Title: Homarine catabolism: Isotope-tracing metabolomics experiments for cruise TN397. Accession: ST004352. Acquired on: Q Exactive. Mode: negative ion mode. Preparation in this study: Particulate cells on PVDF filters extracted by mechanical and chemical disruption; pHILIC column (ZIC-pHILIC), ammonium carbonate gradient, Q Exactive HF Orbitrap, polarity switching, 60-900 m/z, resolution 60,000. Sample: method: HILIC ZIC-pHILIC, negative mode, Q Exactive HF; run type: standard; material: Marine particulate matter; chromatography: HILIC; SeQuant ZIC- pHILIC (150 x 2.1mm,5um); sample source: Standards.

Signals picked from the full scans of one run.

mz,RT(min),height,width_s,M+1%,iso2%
130.0402,5.81,9.1e5,7,-,-
131.0354,5.81,7.5e5,7,-,-
148.0508,5.81,6.4e5,19,-,-
147.0668,5.81,6.2e5,6,-,-
90.0087,5.81,6.1e5,7,-,-
83.0240,5.83,3.5e6,12,-,-
109.0397,5.83,2.4e6,19,-,-
65.0133,5.83,2.4e6,12,-,-
82.0399,5.83,1.9e6,11,-,-
92.0243,5.83,1.7e6,12,-,-
120.0557,5.83,1.2e6,7,-,-
68.0130,5.83,1.1e6,12,-,-
121.0510,5.83,9.9e5,7,-,-
133.0510,5.83,8.5e5,7,-,-
81.0447,5.83,8.5e5,140,-,-
123.0554,5.83,7.6e5,18,-,-
110.0350,5.83,6.7e5,6,-,-
82.0287,5.83,6.6e5,11,-,-
111.0553,5.83,6.1e5,6,-,-
91.0291,5.84,2.5e6,7,7,-
157.0512,5.86,5.5e5,6,-,-
283.2646,5.89,5.8e5,259,-,-
249.9768,5.91,6.2e5,372,-,-
171.0670,5.92,6.3e5,6,-,-
91.0291,5.94,2.1e6,5,-,-
136.0507,5.94,9.4e5,19,-,-
76.9869,5.94,7.2e5,10,-,-
66.0086,5.94,7.2e5,12,-,-
163.0619,5.94,6.5e5,22,-,-
122.0350,5.94,6.2e5,24,-,-
150.0665,5.94,5.2e5,10,-,-
95.0240,5.95,6.4e5,5,-,-
61.9872,6.01,4.6e6,10,-,-
103.0276,6.01,3.0e6,64,-,-
100.9699,6.01,1.6e6,7,-,-
91.0291,6.03,2.3e6,40,-,-
107.0357,6.03,2.2e6,4,-,-
101.0044,6.03,9.1e5,35,-,-
105.0447,6.03,8.8e5,6,-,-
83.0127,6.05,1.8e6,63,-,-
61.9960,6.05,9.2e5,287,-,-
100.0394,6.09,1.3e6,60,-,-
101.0233,6.12,4.4e8,64,5,-
100.9697,6.20,1.8e6,17,-,-
101.0759,6.20,1.4e6,7,-,-
255.2332,6.23,7.7e5,404,-,-
61.0006,6.25,8.4e5,26,-,-
101.0779,6.28,7.7e5,12,-,-
61.0175,6.28,7.6e5,7,-,-
61.9872,6.29,5.7e6,17,-,-
61.0166,6.29,1.4e6,16,-,-
101.0759,6.29,1.3e6,5,-,-
66.0086,6.32,8.1e5,6,-,-
101.0419,6.32,7.9e5,21,-,-
61.9872,6.35,4.9e6,5,-,-
73.0284,6.35,2.2e6,55,-,-
66.0086,6.38,1.1e6,4,-,-
76.9869,6.38,9.8e5,6,-,-
111.0553,6.38,8.0e5,4,-,-
61.9872,6.41,5.2e6,60,-,-
117.0182,6.49,1.2e6,77,-,-
101.0048,6.52,6.1e5,12,-,-
107.0352,6.61,6.1e6,4,5,-
83.0240,6.61,4.8e6,6,-,-
82.0400,6.61,2.5e6,7,-,-
146.0715,6.61,1.8e6,4,-,-
121.0510,6.61,1.7e6,6,-,-
66.0085,6.61,9.3e5,6,-,-
134.0351,6.61,9.0e5,6,-,-
118.0400,6.61,8.9e5,6,-,-
124.0507,6.61,7.5e5,13,-,-
135.0667,6.61,6.0e5,4,-,-
175.0620,6.61,5.6e5,6,-,-
61.0174,6.63,5.3e5,5,-,-
61.0006,6.66,7.7e5,27,-,-
91.0291,6.72,1.8e6,11,-,-
103.0284,6.72,8.9e5,6,-,-
146.0716,6.79,5.9e5,4,-,-
61.0166,6.85,6.0e5,5,-,-
91.0291,6.90,1.5e6,6,-,-
146.0716,6.90,5.6e5,4,-,-
128.0343,7.06,1.0e6,5,-,-
91.0291,7.16,1.6e6,15,-,-
107.0433,7.16,6.8e5,10,-,-
172.0068,7.18,1.1e7,11,7,4
61.0011,7.18,5.4e5,10,-,-
148.0430,7.24,9.6e5,12,-,-
61.0006,7.26,7.8e5,22,-,-
100.0394,7.27,5.3e5,7,-,-
105.0431,7.29,5.3e5,14,-,-
128.0344,7.30,5.8e6,17,6,-
85.0284,7.30,3.4e6,17,5,-
107.0353,7.33,5.5e6,15,5,-
120.0557,7.33,1.0e6,19,-,-
146.0716,7.33,9.6e5,11,-,-
136.0507,7.33,9.5e5,15,-,-
163.0619,7.33,8.9e5,14,-,-
122.0350,7.33,7.8e5,18,-,-
118.0400,7.33,7.4e5,15,-,-
124.0507,7.33,7.3e5,18,-,-
103.0390,7.35,9.1e7,15,4,-
111.0190,7.37,7.8e6,13,4,-
155.0091,7.38,7.6e6,13,-,-
61.0166,7.40,8.9e5,8,-,-
91.0291,7.46,2.2e6,25,5,-
82.0399,7.46,1.9e6,10,-,-
121.0509,7.46,1.5e6,5,-,-
145.0511,7.46,1.1e6,18,-,-
66.0086,7.46,7.7e5,4,-,-
131.0355,7.46,7.6e5,15,-,-
134.0351,7.46,7.1e5,18,-,-
148.0508,7.46,6.9e5,14,-,-
105.0449,7.46,5.6e5,15,-,-
130.0864,7.49,1.9e6,14,-,-
61.9871,7.52,3.5e6,48,-,-
182.0487,7.53,1.8e6,13,7,-
122.9748,7.53,9.8e5,14,-,-
244.0498,7.53,7.0e5,14,-,-
96.9590,7.53,5.4e5,14,-,-
95.9512,7.55,9.7e5,13,-,-
61.0166,7.62,8.4e5,7,-,-
146.0450,7.68,1.8e6,23,-,-
132.0558,7.77,1.1e6,6,-,-
61.0166,7.84,5.9e5,11,-,-
83.0239,7.91,2.3e6,27,3,-
89.0233,7.91,1.1e6,12,5,-
80.9157,7.98,4.4e6,10,-,-
78.9177,7.98,3.7e6,10,-,-
61.0166,8.10,6.0e5,4,-,-
93.0447,8.20,3.8e6,13,6,-
267.0738,8.20,3.4e6,13,11,-
137.0347,8.21,5.9e6,13,7,1
61.9871,8.23,2.9e6,4,-,-
91.0290,8.27,1.3e6,32,-,-
61.9871,8.29,3.0e6,11,-,-
80.9640,8.33,8.0e5,18,-,-
80.9640,8.40,8.6e5,5,-,-
146.0814,8.46,1.2e6,13,7,-
80.9640,8.49,8.3e5,12,-,-
61.9871,8.52,2.8e6,10,-,-
116.0707,8.58,1.1e6,11,6,-
76.9689,8.67,7.0e5,68,-,-
166.0537,8.69,2.3e6,617,-,-
61.9871,8.70,2.8e6,9,-,-
80.9640,8.73,8.1e5,10,-,-
233.1030,8.73,5.8e5,15,14,-
91.0290,8.76,1.1e6,28,-,-
82.0399,8.76,8.4e5,43,-,-
92.0243,8.76,7.6e5,87,-,-
61.0006,8.76,5.5e5,58,-,-
61.9871,8.85,2.7e6,6,-,-
107.0356,8.88,8.5e5,5,-,-
80.9640,8.88,7.5e5,6,-,-
82.0399,8.91,5.8e5,6,-,-
80.9640,8.95,8.6e5,6,-,-
96.9687,9.04,7.8e5,16,-,-
61.0166,9.04,5.3e5,11,-,-
82.0399,9.07,7.4e5,12,-,-
80.9640,9.08,8.0e5,8,-,-
180.0661,9.13,1.7e6,11,10,-
71.0127,9.13,8.3e5,6,-,-
61.9871,9.14,2.5e6,6,-,-
71.0127,9.17,8.7e5,6,-,-
107.0353,9.23,1.9e6,17,-,-
91.0290,9.23,1.1e6,31,-,-
128.0707,9.23,8.9e5,10,9,-
82.0399,9.23,7.1e5,84,-,-
61.9871,9.28,2.6e6,51,-,-
164.0380,9.34,1.3e6,13,7,5
80.9640,9.34,8.0e5,13,-,-
187.1083,9.43,3.8e6,12,9,-
91.0290,9.49,8.9e5,17,-,-
61.0167,9.49,7.8e5,8,-,-
114.0550,9.58,7.8e5,8,8,-
219.0872,9.65,2.5e6,10,12,-
91.0291,9.76,1.1e6,20,-,-
383.1148,9.81,1.4e6,14,18,4
80.9640,9.81,8.5e5,6,-,-
80.9640,9.85,1.3e6,10,-,-
61.0166,9.90,5.5e5,12,-,-
76.9689,9.93,6.9e5,159,-,-
172.9573,9.97,1.5e6,36,-,-
61.9871,10.06,2.4e6,7,-,-
132.0558,10.10,8.6e5,29,-,-
91.0290,10.11,9.7e5,11,-,-
103.0390,10.14,1.4e7,10,4,-
160.0608,10.14,5.2e6,9,6,-
117.0183,10.14,4.9e6,8,5,-
203.0558,10.14,2.7e6,8,10,-
85.0284,10.14,1.7e6,7,5,-
142.0501,10.14,8.0e5,9,7,-
73.0283,10.14,7.3e5,14,-,-
61.0166,10.16,9.0e5,6,-,-
61.9871,10.22,2.3e6,6,-,-
118.0499,10.26,7.3e5,8,-,-
61.9871,10.31,2.3e6,4,-,-
91.0290,10.43,1.0e6,13,-,-
61.9871,10.53,2.5e6,14,-,-
157.0360,10.53,9.7e5,11,-,-
91.0290,10.53,7.8e5,8,-,-
96.9687,10.53,5.8e5,48,-,-
80.9640,10.55,9.1e5,27,-,-
61.9871,10.58,2.4e6,13,-,-
61.0166,10.58,7.1e5,5,-,-
82.0399,10.67,7.5e5,88,-,-
118.0499,10.67,5.6e5,5,-,-
91.0290,10.69,1.1e6,7,-,-
154.0614,10.70,1.5e6,19,-,-
91.0290,10.73,1.4e6,18,-,-
92.0243,10.73,8.9e5,18,-,-
105.0447,10.73,5.3e5,59,-,-
117.0182,10.76,7.6e5,17,5,-
288.1204,10.78,2.1e6,16,11,-
118.0499,10.78,1.5e6,15,5,-
61.9871,10.79,2.3e6,6,-,-
107.0356,10.79,7.0e5,5,-,-
61.9871,10.90,2.4e6,11,-,-
187.0607,10.93,1.3e6,13,9,-
131.0453,11.04,6.2e5,21,-,-
145.0610,11.08,9.3e5,22,8,-
173.0449,11.10,2.5e6,12,7,-
61.9871,11.10,2.2e6,6,-,-
93.0334,11.10,6.0e5,23,8,-
130.0500,11.11,6.8e5,6,-,-
61.0165,11.13,5.9e5,6,-,-
80.9640,11.16,8.2e5,35,-,-
74.9926,11.16,6.1e5,60,-,-
103.0390,11.16,5.5e5,20,-,-
130.0500,11.19,9.8e5,10,5,-
61.9871,11.27,2.1e6,5,-,-
74.9926,11.27,6.8e5,5,-,-
95.9791,11.31,6.5e5,236,-,-
103.0390,11.34,5.6e5,55,-,-
94.9795,11.41,1.1e7,512,-,-
61.9871,11.45,2.2e6,20,-,-
172.9573,11.45,2.0e6,133,-,-
154.9466,11.45,5.5e5,37,-,-
94.9892,11.54,8.2e5,23,-,-
80.9640,11.59,7.1e5,15,-,-
88.0393,11.59,6.7e5,10,-,-
318.0962,11.59,6.2e5,11,14,-
171.0058,11.59,5.9e5,12,-,-
92.0243,11.62,7.3e5,50,-,-
61.9871,11.66,2.1e6,5,-,-
61.0166,11.68,6.9e5,5,-,-
96.9686,11.71,8.0e5,49,-,-
91.0290,11.77,1.2e6,51,-,-
80.9640,11.79,9.9e5,7,-,-
61.9871,11.80,2.1e6,7,-,-
80.9640,11.85,9.4e5,11,-,-
90.9702,11.88,6.1e5,87,-,-
76.9688,11.91,6.5e5,8,-,-
61.9871,11.92,2.2e6,6,-,-
146.0450,12.00,1.3e6,16,5,-
61.9871,12.03,2.3e6,8,-,-
95.9791,12.03,5.9e5,52,-,-
61.9871,12.11,2.4e6,9,-,-
76.9689,12.11,6.3e5,50,-,-
341.1092,12.17,2.1e6,12,14,3
61.0166,12.17,6.5e5,7,-,-
90.9702,12.19,6.9e5,18,-,-
91.0291,12.20,1.4e6,40,-,-
120.0557,12.20,5.5e5,30,-,-
92.0243,12.22,9.4e5,29,-,-
163.0618,12.22,5.4e5,25,-,-
61.9871,12.25,2.2e6,6,-,-
132.0558,12.27,1.2e6,41,-,-
166.0285,12.31,2.9e6,12,3,5
131.0817,12.33,6.0e5,15,-,-
174.0878,12.37,5.4e5,15,-,-
61.9871,12.40,2.2e6,6,-,-
80.9640,12.40,1.1e6,10,-,-
132.0293,12.42,1.2e6,13,5,-
61.0166,12.42,5.4e5,8,-,-
96.9687,12.45,7.5e5,27,-,-
61.9871,12.51,2.3e6,7,-,-
80.9640,12.59,8.4e5,24,-,-
61.9871,12.60,2.2e6,6,-,-
134.0463,12.76,6.6e5,15,-,-
61.9871,12.79,2.1e6,9,-,-
73.0283,12.82,4.9e6,12,-,-
61.0005,12.82,6.4e5,78,-,-
99.0077,12.83,1.6e6,12,5,-
117.0183,12.85,6.7e7,12,4,1
61.0175,12.86,5.8e5,6,-,-
61.0165,12.88,1.2e6,6,-,-
92.0243,12.88,9.7e5,20,-,-
68.0130,12.88,8.7e5,20,-,-
82.0399,12.88,6.9e5,42,-,-
76.9869,12.88,6.1e5,6,-,-
96.9687,12.96,5.5e5,27,-,-
145.0134,12.98,2.1e6,13,6,-
80.9640,13.05,9.4e5,4,-,-
61.9871,13.07,2.0e6,4,-,-
90.9702,13.10,9.2e5,48,-,-
105.0447,13.10,7.9e5,31,-,-
120.0557,13.10,7.3e5,29,-,-
136.0507,13.10,7.1e5,27,-,-
76.9869,13.10,6.3e5,9,-,-
82.0399,13.15,7.5e5,12,-,-
80.9640,13.19,1.3e6,7,-,-
80.9640,13.24,8.2e5,7,-,-
90.9702,13.27,9.9e5,16,-,-
61.0167,13.27,7.4e5,13,-,-
61.9871,13.33,1.8e6,17,-,-
120.0557,13.37,7.2e5,16,-,-
136.0507,13.38,7.5e5,42,-,-
82.0287,13.38,7.3e5,40,-,-
115.0026,13.41,8.1e5,16,-,-
132.0558,13.44,1.4e6,47,-,-
105.0447,13.44,7.5e5,30,-,-
76.9868,13.47,1.0e6,5,-,-
61.0166,13.49,6.9e5,6,-,-
132.0558,13.57,1.5e6,9,-,-
90.9702,13.57,1.0e6,16,-,-
82.0287,13.57,9.0e5,47,5,-
80.9640,13.57,8.5e5,25,-,-
81.0447,13.57,8.2e5,36,-,-
93.0083,13.57,5.4e5,165,-,-
133.0133,13.58,4.8e6,11,4,2
82.0399,13.60,1.0e6,43,4,-
61.9871,13.62,1.7e6,8,-,-
305.0881,13.63,9.1e5,11,-,-
76.9868,13.63,8.8e5,6,-,-
61.9871,13.77,1.6e6,6,-,-
92.0246,13.78,7.6e5,6,-,-
61.0173,13.78,5.4e5,7,-,-
90.9702,13.83,1.1e6,13,-,-
61.0166,13.89,6.8e5,11,-,-
61.9871,13.97,1.8e6,16,-,-
80.9640,13.97,9.8e5,11,-,-
90.9702,13.98,1.1e6,6,-,-
86.0236,14.01,5.5e5,38,-,-
76.9869,14.03,7.7e5,8,-,-
76.9869,14.09,8.3e5,5,-,-
90.9702,14.11,1.2e6,7,-,-
136.0507,14.17,7.6e5,21,-,-
130.0401,14.17,6.4e5,250,-,-
90.0086,14.17,5.7e5,40,-,-
107.0352,14.18,2.9e6,379,5,-
132.0558,14.18,1.6e6,108,8,-
92.0243,14.18,1.4e6,231,-,-
105.0447,14.18,8.5e5,30,-,-
80.9640,14.18,7.8e5,11,-,-
122.0350,14.18,7.1e5,98,-,-
134.0350,14.18,6.4e5,86,-,-
110.0349,14.18,5.8e5,132,-,-
123.0554,14.18,5.8e5,98,-,-
61.0006,14.22,5.5e5,56,-,-
90.9702,14.25,1.2e6,6,-,-
76.9869,14.25,7.3e5,5,-,-
106.0400,14.26,1.1e7,380,6,-
120.0557,14.26,8.8e5,209,-,-
82.0399,14.26,8.8e5,24,-,-
105.0448,14.26,8.7e5,52,-,-
81.0447,14.26,8.7e5,248,-,-
136.0507,14.26,8.2e5,69,-,-
118.0400,14.26,6.2e5,200,-,-
107.0240,14.26,5.4e5,89,-,-
61.9871,14.28,1.7e6,26,-,-
131.0354,14.28,7.9e5,143,6,-
90.9702,14.29,1.2e6,4,-,-
82.0287,14.29,8.3e5,26,-,-
68.0130,14.32,1.3e6,86,-,-
61.0166,14.38,5.7e5,7,-,-
90.9702,14.43,1.2e6,7,-,-
90.9702,14.52,1.2e6,6,-,-
61.9871,14.57,1.7e6,5,-,-
145.0511,14.57,1.1e6,204,-,-
76.9869,14.57,7.0e5,4,-,-
121.0509,14.57,6.8e5,113,-,-
134.0351,14.57,5.9e5,138,11,-
123.0554,14.57,5.3e5,101,7,-
171.0670,14.57,5.3e5,124,9,-
82.0399,14.59,8.0e5,16,-,-
90.0087,14.59,6.3e5,24,-,-
61.9871,14.62,1.6e6,25,-,-
90.9702,14.63,1.2e6,18,-,-
82.0287,14.74,8.0e5,99,-,-
122.0350,14.74,6.3e5,38,8,-
86.0236,14.74,6.3e5,94,-,-
61.0167,14.82,7.9e5,5,-,-
96.9590,14.92,5.9e6,21,-,-
61.0166,14.94,6.6e5,7,-,-
82.0399,14.96,7.4e5,15,6,-
61.9871,15.05,1.6e6,4,-,-
80.9640,15.09,7.8e5,23,-,-
61.9871,15.11,1.5e6,22,-,-
90.9702,15.11,1.3e6,19,-,-
61.0166,15.11,7.3e5,7,-,-
80.9640,15.28,7.1e5,7,-,-
90.9702,15.40,1.3e6,23,-,-
90.0086,15.40,6.1e5,13,-,-
80.9640,15.42,7.8e5,6,-,-
173.0085,15.47,5.3e6,12,6,1
129.0184,15.47,1.5e6,13,6,-
136.0507,15.47,8.1e5,12,-,-
122.0350,15.47,7.0e5,11,-,-
111.0077,15.47,5.3e5,12,-,-
85.0284,15.48,9.8e5,13,5,-
